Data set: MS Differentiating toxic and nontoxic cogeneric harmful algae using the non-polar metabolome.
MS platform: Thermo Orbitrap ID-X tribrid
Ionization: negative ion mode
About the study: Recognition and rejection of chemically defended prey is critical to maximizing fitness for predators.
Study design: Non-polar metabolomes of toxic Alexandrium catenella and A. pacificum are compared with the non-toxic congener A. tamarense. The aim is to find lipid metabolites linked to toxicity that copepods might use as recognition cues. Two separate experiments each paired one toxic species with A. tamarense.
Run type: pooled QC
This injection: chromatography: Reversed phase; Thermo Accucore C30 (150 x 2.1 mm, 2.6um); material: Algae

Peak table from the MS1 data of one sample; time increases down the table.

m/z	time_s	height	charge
194.082	71	1.3e5	-
509.313	71	1.3e5	-
361.178	71	1.2e5	-
499.172	71	3.3e5	1
539.324	71	1.6e5	-
801.288	71	1.5e5	-
597.364	71	1.4e5	-
423.275	73	1.9e5	-
671.328	73	2.0e5	-
502.339	74	1.2e5	-
399.275	74	5.5e5	-
357.207	74	1.2e5	-
255.197	75	4.0e5	1
453.286	75	2.7e5	1
707.305	75	2.6e5	-
443.302	75	2.0e5	-
759.216	75	1.9e5	-
397.260	75	4.8e5	-
722.358	75	3.2e5	-
569.333	75	1.7e5	-
674.347	75	1.4e5	-
384.124	75	1.2e5	-
442.290	75	1.2e5	-
552.319	76	2.7e5	-
208.098	76	7.1e5	1
329.233	76	3.0e5	-
168.836	77	3.5e5	-
1115.714	77	1.3e5	-
787.325	77	1.2e5	-
562.956	78	7.1e5	1
170.833	78	5.4e5	-
425.291	78	4.5e5	-
415.270	78	3.3e5	-
172.830	78	3.1e5	-
400.279	78	1.6e5	-
174.829	78	1.5e5	-
172.832	78	1.4e5	-
709.321	78	7.2e5	1
1165.651	78	4.5e5	1
294.143	78	1.6e5	-
323.223	79	4.1e5	-
413.291	79	2.9e5	-
299.149	79	2.3e5	-
541.340	79	1.7e5	-
382.268	79	1.6e5	-
833.328	79	1.5e5	-
529.339	79	1.3e5	-
673.344	79	4.4e5	1
289.181	79	2.7e5	1
437.291	79	1.7e5	1
1393.701	79	1.2e5	1
293.140	80	5.9e5	-
787.337	80	3.6e5	1
971.505	80	2.4e5	1
239.068	80	1.2e5	-
381.264	80	5.6e5	-
343.249	80	4.6e5	1
467.302	80	2.1e5	-
370.268	80	2.1e5	-
554.333	80	1.8e5	1
269.213	80	1.7e5	-
543.282	80	1.7e5	-
215.165	80	1.6e5	-
807.436	82	2.9e5	1
497.313	82	2.3e5	-
329.270	82	1.8e5	-
553.340	82	1.6e5	-
501.344	82	1.4e5	-
455.302	82	4.1e5	-
485.313	82	2.6e5	-
499.329	82	2.5e5	-
585.364	82	1.3e5	-
369.264	83	8.1e5	-
547.251	83	3.9e5	-
309.207	83	2.7e5	-
536.345	84	5.1e5	1
511.329	84	2.6e5	-
481.318	84	2.4e5	-
495.334	84	2.4e5	-
357.264	84	2.2e5	-
1365.976	84	1.5e5	-
623.256	84	1.4e5	-
411.275	84	3.6e5	-
833.403	84	3.2e5	1
326.242	84	2.8e5	-
387.275	84	1.5e5	-
456.305	84	1.5e5	-
567.353	84	1.3e5	1
293.213	85	5.3e5	-
669.258	85	7.3e5	1
509.277	85	5.8e5	1
427.307	85	4.8e5	1
337.238	85	2.3e5	-
1127.724	85	2.1e5	1
401.291	85	1.5e5	-
583.348	85	1.4e5	-
463.271	86	6.1e5	1
395.280	86	4.2e5	1
277.145	86	2.3e5	-
572.271	86	2.0e5	-
469.237	86	1.9e5	-
548.254	86	1.2e5	-
624.272	86	3.1e5	-
1065.565	86	3.0e5	1
294.216	86	1.4e5	-
1051.707	86	1.3e5	1
835.467	86	1.3e5	-
1016.617	86	1.2e5	-
821.452	87	5.8e5	1
645.343	87	2.1e5	1
745.436	87	1.6e5	-
315.196	87	1.5e5	-
291.197	88	7.4e5	1
321.174	88	5.9e5	1
1097.713	88	3.2e5	1
419.221	88	2.1e5	-
558.328	88	1.6e5	-
1067.579	88	1.5e5	-
275.202	88	1.3e5	-
612.953	89	6.2e5	1
197.808	89	2.6e5	-
593.242	89	2.1e5	-
200.859	89	1.6e5	-
365.269	89	1.4e5	-
415.318	89	1.2e5	-
547.269	89	6.3e5	1
478.272	89	6.2e5	1
279.164	89	1.3e5	-
290.185	89	1.3e5	-
407.280	89	1.3e5	-
721.365	90	2.1e5	-
229.181	91	1.5e5	-
289.181	91	6.7e5	-
823.467	91	6.2e5	1
549.266	91	2.3e5	1
496.305	91	2.2e5	-
773.507	91	1.9e5	-
379.156	91	1.2e5	-
580.349	92	6.7e5	1
451.307	92	1.7e5	-
420.230	92	1.2e5	-
384.283	92	6.5e5	-
409.296	92	6.3e5	-
671.274	92	4.1e5	1
556.349	92	2.5e5	1
422.255	92	2.2e5	1
611.379	92	1.4e5	-
599.380	92	1.3e5	-
772.504	93	4.6e5	-
511.292	93	3.7e5	1
1018.633	93	3.4e5	1
671.349	93	3.3e5	1
545.748	93	2.4e5	-
872.536	93	1.3e5	-
403.226	93	1.3e5	-
405.228	93	1.3e5	-
625.284	94	5.6e5	1
1025.479	94	1.5e5	1
446.313	94	6.4e5	1
967.669	94	4.0e5	1
496.306	94	2.7e5	-
410.299	94	2.0e5	-
560.343	94	1.4e5	-
933.434	94	1.2e5	-
538.751	95	4.5e5	1
546.743	95	3.9e5	-
574.320	95	2.4e5	1
481.258	95	1.8e5	-
343.227	95	8.1e5	1
469.318	95	2.9e5	-
426.294	95	1.2e5	-
463.217	96	4.7e5	1
497.274	96	2.1e5	-
1067.701	96	1.7e5	1
353.200	97	5.7e5	1
341.212	97	5.4e5	1
359.222	97	3.4e5	-
383.223	97	2.6e5	1
295.228	97	1.3e5	-
323.013	97	1.4e5	-
263.166	98	1.5e5	-
477.271	98	1.2e5	-
1097.713	99	1.9e5	1
293.213	99	1.3e5	-
707.344	99	7.7e5	1
581.331	99	1.2e5	-
293.180	100	6.7e5	-
598.333	100	2.1e5	-
249.150	100	1.5e5	-
497.313	100	1.4e5	-
566.354	100	1.4e5	-
466.295	100	1.2e5	-
513.344	101	2.8e5	-
895.434	101	1.4e5	1
397.227	101	3.1e5	1
435.312	101	1.9e5	-
299.259	101	1.5e5	-
618.960	101	1.3e5	-
440.310	101	1.3e5	-
397.238	102	3.0e5	1
